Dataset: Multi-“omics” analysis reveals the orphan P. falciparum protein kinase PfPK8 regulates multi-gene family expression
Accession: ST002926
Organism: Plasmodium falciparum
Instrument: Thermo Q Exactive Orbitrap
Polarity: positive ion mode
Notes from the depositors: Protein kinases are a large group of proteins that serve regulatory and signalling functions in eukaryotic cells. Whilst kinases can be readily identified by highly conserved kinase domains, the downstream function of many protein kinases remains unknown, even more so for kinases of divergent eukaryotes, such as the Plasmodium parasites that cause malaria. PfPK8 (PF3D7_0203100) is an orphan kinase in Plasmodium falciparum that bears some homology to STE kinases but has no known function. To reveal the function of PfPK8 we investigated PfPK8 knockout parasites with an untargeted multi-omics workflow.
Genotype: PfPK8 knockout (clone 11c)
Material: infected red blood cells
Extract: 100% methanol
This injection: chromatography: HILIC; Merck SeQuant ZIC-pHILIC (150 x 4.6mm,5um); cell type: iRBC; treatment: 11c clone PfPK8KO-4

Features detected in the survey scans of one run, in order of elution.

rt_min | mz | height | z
15.38 | 86.060 | 1.1e6 | -
15.38 | 272.172 | 5.8e5 | -
15.38 | 340.216 | 4.5e5 | -
15.38 | 136.590 | 4.4e5 | -
15.38 | 266.148 | 3.4e5 | -
15.38 | 110.071 | 3.3e5 | -
15.38 | 315.158 | 2.6e5 | -
15.38 | 330.073 | 2.4e5 | -
15.38 | 156.064 | 2.3e5 | -
15.38 | 178.059 | 1.7e5 | -
15.38 | 248.149 | 1.3e5 | -
15.38 | 454.242 | 1.3e5 | -
15.38 | 335.193 | 1.2e5 | -
15.38 | 105.068 | 1.2e5 | -
15.38 | 234.077 | 1.2e5 | -
15.39 | 235.093 | 5.7e5 | 1
15.39 | 415.230 | 3.7e5 | 1
15.39 | 358.208 | 2.1e5 | -
15.39 | 253.008 | 2.0e5 | -
15.39 | 473.236 | 2.0e5 | -
15.39 | 378.212 | 1.1e5 | -
15.41 | 409.154 | 1.3e5 | -
15.41 | 233.066 | 1.2e5 | -
15.41 | 439.143 | 1.1e5 | -
15.43 | 270.070 | 2.5e5 | -
15.43 | 333.177 | 2.0e5 | -
15.43 | 142.948 | 1.2e5 | -
15.44 | 342.142 | 2.2e5 | -
15.44 | 453.276 | 1.5e5 | -
15.46 | 292.114 | 6.3e5 | -
15.46 | 340.315 | 2.6e5 | -
15.46 | 306.059 | 2.1e5 | -
15.46 | 230.139 | 1.8e5 | -
15.46 | 345.141 | 1.7e5 | -
15.46 | 296.116 | 1.4e5 | -
15.46 | 163.075 | 1.3e5 | -
15.46 | 270.118 | 1.1e5 | -
15.46 | 746.568 | 1.1e5 | -
15.46 | 239.106 | 1.1e5 | -
15.48 | 106.050 | 5.9e5 | -
15.48 | 218.943 | 2.6e5 | -
15.48 | 256.928 | 1.9e5 | -
15.48 | 313.249 | 1.3e5 | -
15.48 | 188.128 | 1.2e5 | -
15.48 | 216.179 | 1.1e5 | -
15.49 | 414.882 | 2.8e5 | -
15.49 | 120.966 | 2.3e5 | -
15.49 | 195.122 | 1.6e5 | -
15.49 | 394.104 | 1.5e5 | -
15.51 | 221.077 | 9.3e5 | 1
15.51 | 174.016 | 3.6e5 | -
15.51 | 491.892 | 3.6e5 | -
15.52 | 437.133 | 4.3e5 | 1
15.52 | 438.842 | 2.9e5 | -
15.52 | 336.894 | 2.1e5 | -
15.54 | 341.054 | 2.1e5 | -
15.56 | 476.201 | 2.2e5 | 1
15.56 | 433.887 | 1.6e5 | -
15.59 | 416.860 | 1.1e6 | 1
15.59 | 490.892 | 1.3e5 | -
15.59 | 588.869 | 1.2e5 | -
15.60 | 324.059 | 1.3e6 | 1
15.60 | 514.837 | 2.2e5 | -
15.62 | 521.902 | 2.2e5 | -
15.62 | 363.187 | 2.0e5 | -
15.62 | 422.035 | 1.6e5 | -
15.62 | 417.049 | 1.2e5 | -
15.63 | 116.011 | 6.6e5 | -
15.63 | 152.055 | 4.7e5 | -
15.63 | 360.140 | 3.2e5 | -
15.63 | 146.980 | 2.8e5 | -
15.63 | 294.938 | 2.7e5 | -
15.63 | 392.915 | 2.5e5 | -
15.63 | 336.098 | 2.5e5 | -
15.63 | 204.027 | 2.1e5 | -
15.63 | 453.276 | 1.3e5 | -
15.63 | 507.918 | 1.3e5 | -
15.65 | 424.114 | 1.7e5 | -
15.67 | 459.902 | 6.1e5 | -
15.67 | 460.091 | 5.2e5 | 1
15.67 | 88.039 | 2.8e5 | -
15.67 | 362.156 | 2.8e5 | -
15.67 | 465.078 | 1.4e5 | -
15.67 | 211.144 | 1.2e5 | -
15.68 | 340.204 | 2.6e5 | -
15.68 | 124.087 | 2.4e5 | -
15.68 | 452.360 | 1.4e5 | -
15.68 | 340.327 | 1.1e5 | -
15.70 | 240.003 | 2.6e5 | -
15.70 | 435.957 | 1.5e5 | -
15.70 | 142.011 | 1.3e5 | -
15.71 | 502.944 | 3.6e5 | -
15.71 | 601.111 | 1.5e5 | -
15.71 | 120.066 | 1.2e5 | -
15.73 | 337.980 | 2.2e5 | -
15.73 | 478.999 | 2.2e5 | -
15.73 | 142.037 | 2.1e5 | -
15.73 | 576.976 | 1.4e5 | -
15.73 | 714.152 | 1.3e5 | -
15.73 | 366.079 | 1.1e5 | -
15.75 | 475.204 | 5.3e5 | -
15.75 | 146.081 | 4.8e5 | -
15.75 | 169.086 | 2.4e5 | -
15.75 | 194.118 | 2.0e5 | -
15.75 | 245.149 | 1.8e5 | -
15.75 | 412.304 | 1.5e5 | -
15.75 | 129.074 | 1.2e5 | -
15.75 | 339.753 | 1.2e5 | -
15.75 | 190.107 | 1.2e5 | -
15.75 | 195.065 | 1.1e5 | -
15.76 | 309.129 | 6.0e5 | -
15.76 | 228.179 | 5.0e5 | -
15.76 | 349.265 | 2.8e5 | 2
15.76 | 200.201 | 2.6e5 | -
15.76 | 111.044 | 2.2e5 | -
15.76 | 239.139 | 2.0e5 | -
15.76 | 410.123 | 1.9e5 | -
15.76 | 815.972 | 1.8e5 | -
15.76 | 229.155 | 1.6e5 | -
15.76 | 310.086 | 1.6e5 | -
15.76 | 302.565 | 1.6e5 | -
15.76 | 402.056 | 1.5e5 | -
15.76 | 246.134 | 1.3e5 | -
15.76 | 85.064 | 1.2e5 | -
15.76 | 255.134 | 1.2e5 | -
15.76 | 239.106 | 1.2e5 | -
15.76 | 389.254 | 1.2e5 | -
15.76 | 356.756 | 1.1e5 | -
15.78 | 248.161 | 2.4e5 | -
15.78 | 706.103 | 1.7e5 | -
15.78 | 913.947 | 1.6e5 | -
15.78 | 956.990 | 1.5e5 | -
15.79 | 565.083 | 6.6e5 | 1
15.79 | 522.041 | 3.8e5 | -
15.79 | 663.060 | 3.3e5 | -
15.79 | 761.037 | 3.1e5 | -
15.79 | 620.017 | 2.7e5 | -
15.79 | 340.314 | 2.1e5 | 2
15.79 | 717.996 | 1.8e5 | -
15.79 | 545.986 | 1.4e5 | -
15.79 | 423.118 | 1.3e5 | -
15.81 | 171.101 | 5.0e5 | 2
15.81 | 176.103 | 4.7e5 | -
15.81 | 340.224 | 3.3e5 | -
15.81 | 381.022 | 3.3e5 | -
15.81 | 100.112 | 2.3e5 | -
15.81 | 353.115 | 1.7e5 | -
15.81 | 804.079 | 1.6e5 | -
15.81 | 379.936 | 1.4e5 | -
15.81 | 156.091 | 1.3e5 | -
15.81 | 1054.966 | 1.3e5 | -
15.81 | 156.063 | 1.3e5 | -
15.81 | 526.874 | 1.2e5 | -
15.81 | 156.065 | 1.2e5 | -
15.81 | 159.076 | 1.2e5 | -
15.81 | 184.059 | 1.1e5 | -
15.82 | 542.220 | 3.6e5 | 1
15.82 | 859.013 | 2.2e5 | -
15.82 | 340.717 | 1.7e5 | -
15.82 | 422.979 | 1.4e5 | -
15.82 | 198.097 | 1.2e5 | -
15.84 | 305.028 | 5.3e5 | -
15.84 | 341.193 | 4.3e5 | 1
15.84 | 362.131 | 2.8e5 | 1
15.84 | 446.047 | 2.1e5 | -
15.84 | 179.982 | 1.3e5 | -
15.84 | 220.004 | 1.3e5 | -
15.84 | 500.976 | 1.1e5 | -
15.86 | 403.005 | 1.5e5 | -
15.87 | 336.140 | 3.6e5 | 1
15.87 | 335.075 | 2.2e5 | -
15.87 | 489.160 | 1.6e5 | -
15.87 | 334.125 | 1.6e5 | -
15.91 | 288.129 | 3.3e5 | -
15.91 | 849.100 | 2.6e5 | 1
15.91 | 299.970 | 1.4e5 | -
15.91 | 329.244 | 1.2e5 | -
15.92 | 164.008 | 5.5e5 | -
15.92 | 90.055 | 1.5e5 | -
15.92 | 253.092 | 1.4e5 | -
15.92 | 142.038 | 1.1e5 | -
15.94 | 340.205 | 2.2e5 | -
15.96 | 474.183 | 6.4e5 | 1
15.96 | 432.067 | 3.4e5 | -
15.96 | 219.005 | 2.0e5 | -
15.96 | 730.062 | 1.8e5 | -
15.96 | 261.985 | 1.5e5 | -
15.96 | 120.966 | 1.5e5 | -
15.96 | 617.180 | 1.1e5 | -
15.97 | 708.081 | 7.8e5 | 1
15.97 | 665.040 | 7.4e5 | 1
15.97 | 205.082 | 6.1e5 | -
15.97 | 176.961 | 2.8e5 | -
15.97 | 424.194 | 1.7e5 | -
15.97 | 261.037 | 1.6e5 | -
15.97 | 243.027 | 1.5e5 | -
15.97 | 567.063 | 1.4e5 | -
15.97 | 406.013 | 1.2e5 | -
15.97 | 360.150 | 1.2e5 | -
15.99 | 589.044 | 4.2e5 | 1
15.99 | 237.016 | 2.3e5 | -
16.01 | 313.029 | 2.2e5 | -
16.01 | 308.075 | 1.2e5 | -
16.02 | 405.009 | 9.3e5 | -
16.02 | 390.198 | 9.1e5 | 1
16.02 | 273.037 | 5.0e5 | -
16.02 | 502.986 | 4.2e5 | -
16.02 | 605.016 | 1.5e5 | -
16.02 | 348.756 | 1.2e5 | -
16.02 | 256.928 | 1.2e5 | -
16.02 | 300.706 | 1.1e5 | -
16.02 | 329.005 | 1.1e5 | -
16.02 | 687.021 | 1.1e5 | -
16.04 | 508.003 | 4.1e5 | 1
16.04 | 291.047 | 2.2e5 | -
16.04 | 746.569 | 1.4e5 | 1
16.04 | 476.172 | 1.3e5 | -
16.05 | 340.315 | 2.1e5 | -
16.07 | 319.113 | 4.7e5 | -
16.07 | 1013.123 | 1.7e5 | -
16.09 | 319.161 | 4.7e5 | 1
16.09 | 366.096 | 2.0e5 | -
16.09 | 417.137 | 1.5e5 | -
16.09 | 643.020 | 1.1e5 | -
16.10 | 422.036 | 5.1e5 | -
16.10 | 588.086 | 3.6e5 | 1
16.10 | 200.068 | 1.8e5 | -
16.10 | 112.051 | 1.6e5 | -
16.10 | 893.127 | 1.5e5 | -
16.10 | 670.099 | 1.1e5 | -
16.12 | 324.059 | 1.1e6 | 1
16.12 | 469.050 | 6.0e5 | 1
16.12 | 632.076 | 3.4e5 | 1
16.12 | 182.058 | 3.0e5 | -
16.12 | 327.035 | 1.5e5 | -
16.12 | 567.023 | 1.5e5 | -
16.12 | 485.023 | 1.1e5 | -
16.14 | 241.031 | 6.9e5 | 1
16.14 | 214.091 | 4.2e5 | -
16.14 | 545.044 | 3.3e5 | -
16.14 | 302.565 | 1.7e5 | -
16.14 | 371.025 | 1.3e5 | -
16.14 | 851.070 | 1.3e5 | -
16.14 | 115.075 | 1.2e5 | -
16.14 | 303.177 | 1.2e5 | -
16.14 | 124.016 | 1.1e5 | -
16.14 | 132.965 | 1.1e5 | -
16.15 | 346.041 | 3.3e5 | -
16.15 | 207.998 | 3.2e5 | -
16.15 | 460.167 | 1.9e5 | -
16.15 | 439.143 | 1.1e5 | -
16.17 | 574.141 | 1.3e5 | -
16.17 | 434.187 | 1.3e5 | -
16.17 | 477.231 | 1.2e5 | -
16.17 | 546.241 | 1.2e5 | -
16.19 | 404.189 | 2.3e5 | -
16.19 | 835.190 | 1.1e5 | -
16.21 | 275.172 | 1.4e5 | -
16.22 | 290.146 | 2.4e5 | -
16.22 | 487.109 | 1.2e5 | -
16.24 | 213.048 | 2.5e5 | -
16.24 | 185.116 | 2.2e5 | -
16.24 | 405.197 | 1.3e5 | -
16.26 | 100.112 | 2.1e5 | -
16.26 | 427.093 | 1.2e5 | -
16.27 | 411.114 | 3.3e5 | -
16.27 | 480.261 | 2.2e5 | 2
16.29 | 442.147 | 4.2e5 | 1
16.29 | 376.182 | 3.0e5 | 1
16.29 | 120.966 | 1.8e5 | -
16.29 | 509.090 | 1.5e5 | -
16.29 | 213.160 | 1.3e5 | -
16.31 | 134.045 | 7.1e5 | -
16.31 | 340.216 | 4.0e5 | -
16.31 | 142.590 | 3.7e5 | -
16.31 | 295.093 | 1.5e5 | -
16.31 | 215.006 | 1.3e5 | -
16.32 | 199.033 | 3.5e5 | -
16.32 | 284.122 | 2.9e5 | -
16.32 | 464.129 | 1.4e5 | -
16.34 | 159.040 | 1.1e5 | -
16.34 | 487.149 | 1.1e5 | -
16.36 | 340.225 | 2.2e5 | -
16.38 | 305.098 | 5.0e5 | 1
16.38 | 340.204 | 2.2e5 | -
16.38 | 399.199 | 1.5e5 | -
16.38 | 806.315 | 1.1e5 | 1
16.39 | 100.112 | 2.1e5 | -
16.39 | 200.076 | 1.7e5 | -
16.39 | 235.128 | 1.7e5 | -
16.39 | 289.162 | 1.7e5 | -
16.39 | 727.122 | 1.3e5 | -
16.41 | 386.047 | 4.9e5 | 1
16.41 | 443.134 | 1.3e5 | -
16.43 | 152.056 | 1.9e5 | -
16.43 | 327.080 | 1.3e5 | -
16.45 | 166.050 | 5.3e5 | -
16.45 | 261.156 | 4.7e5 | -
16.45 | 298.097 | 4.5e5 | 1
16.45 | 692.273 | 1.9e5 | 1
16.45 | 132.065 | 1.6e5 | -
16.45 | 842.059 | 1.4e5 | -
16.45 | 246.156 | 1.3e5 | -
16.45 | 348.756 | 1.3e5 | -
16.45 | 402.021 | 1.3e5 | -
16.45 | 203.007 | 1.3e5 | -
16.45 | 462.042 | 1.2e5 | -
16.46 | 372.545 | 1.2e6 | 2
16.46 | 250.093 | 2.9e5 | -
16.46 | 303.048 | 2.1e5 | -
16.46 | 187.126 | 1.4e5 | -
16.46 | 321.058 | 1.3e5 | -
16.46 | 138.055 | 1.2e5 | -
16.46 | 102.055 | 1.2e5 | -
16.46 | 372.269 | 1.1e5 | -
16.48 | 766.064 | 1.7e5 | 1
16.48 | 320.109 | 1.1e5 | -
16.49 | 399.088 | 1.7e5 | -
16.51 | 441.111 | 4.5e5 | 1
16.51 | 100.112 | 2.7e5 | -
16.51 | 293.084 | 2.2e5 | -
16.51 | 288.129 | 2.1e5 | -
16.51 | 356.756 | 1.1e5 | -
16.53 | 285.145 | 4.2e5 | 1
16.53 | 374.207 | 1.2e5 | -
16.53 | 864.039 | 1.1e5 | -
16.55 | 396.138 | 3.5e5 | -
16.55 | 198.149 | 2.1e5 | -
16.55 | 585.243 | 1.4e5 | 1
16.55 | 334.259 | 1.3e5 | -
16.55 | 544.207 | 1.3e5 | -
16.56 | 325.160 | 4.8e5 | 1
16.56 | 171.113 | 4.5e5 | -
16.56 | 278.063 | 3.8e5 | -
16.56 | 283.019 | 3.7e5 | -
16.56 | 130.966 | 2.7e5 | -
16.56 | 120.966 | 2.5e5 | -
16.56 | 167.034 | 2.0e5 | -
16.56 | 198.097 | 1.6e5 | -
16.56 | 341.219 | 1.4e5 | -
16.56 | 143.070 | 1.4e5 | -
16.56 | 132.965 | 1.3e5 | -
16.56 | 414.292 | 1.3e5 | -
16.56 | 239.128 | 1.2e5 | -
16.58 | 291.130 | 3.4e5 | -
16.58 | 261.037 | 3.2e5 | -
16.58 | 225.016 | 1.8e5 | -
16.58 | 340.191 | 1.1e5 | -
16.60 | 187.000 | 3.0e5 | -
16.62 | 340.225 | 3.1e5 | -
16.63 | 208.982 | 1.4e5 | -
16.65 | 304.161 | 7.1e5 | -
16.65 | 377.166 | 2.9e5 | 1
16.68 | 243.026 | 4.6e5 | 1
16.68 | 360.140 | 2.5e5 | 1
16.68 | 404.025 | 2.2e5 | -
16.68 | 265.009 | 1.9e5 | -
16.70 | 260.053 | 3.9e5 | -
16.70 | 306.093 | 1.4e5 | -
16.70 | 142.948 | 1.2e5 | -
16.72 | 276.155 | 9.8e5 | 1
16.72 | 290.098 | 1.6e5 | -
16.73 | 340.303 | 3.9e5 | 2
16.73 | 248.124 | 1.4e5 | -
16.75 | 391.181 | 1.7e5 | -
16.75 | 277.032 | 1.7e5 | -
16.75 | 226.116 | 1.4e5 | -
16.75 | 424.192 | 1.2e5 | -
16.75 | 364.134 | 1.2e5 | -
16.77 | 449.077 | 2.9e5 | 1
16.77 | 120.966 | 1.9e5 | -
16.77 | 205.138 | 1.6e5 | -
16.77 | 320.109 | 1.4e5 | -
16.78 | 340.216 | 3.7e5 | 2
16.78 | 453.276 | 1.4e5 | -
16.78 | 377.130 | 1.1e5 | -
16.80 | 340.081 | 1.3e6 | 1
16.80 | 362.063 | 2.2e5 | -
16.82 | 600.225 | 2.3e5 | 1
16.82 | 100.112 | 2.1e5 | -
16.82 | 746.098 | 1.7e5 | 1
16.82 | 234.077 | 1.2e5 | -
16.88 | 277.103 | 1.3e6 | 1
16.88 | 285.069 | 4.3e5 | 1
16.88 | 219.027 | 3.8e5 | -
16.88 | 151.097 | 2.7e5 | -
16.88 | 120.966 | 1.9e5 | -
16.88 | 290.146 | 1.9e5 | -
16.90 | 205.068 | 2.6e5 | -
16.90 | 334.259 | 1.3e5 | -
16.90 | 346.124 | 1.3e5 | -
16.90 | 226.144 | 1.2e5 | -
16.92 | 340.805 | 1.8e5 | -
16.92 | 259.093 | 1.5e5 | -
16.92 | 301.044 | 1.2e5 | -
16.93 | 383.116 | 5.6e5 | 1
16.93 | 340.203 | 1.8e5 | -
16.93 | 474.183 | 1.5e5 | -
16.95 | 261.037 | 1.2e6 | 1
16.95 | 283.019 | 3.1e5 | -
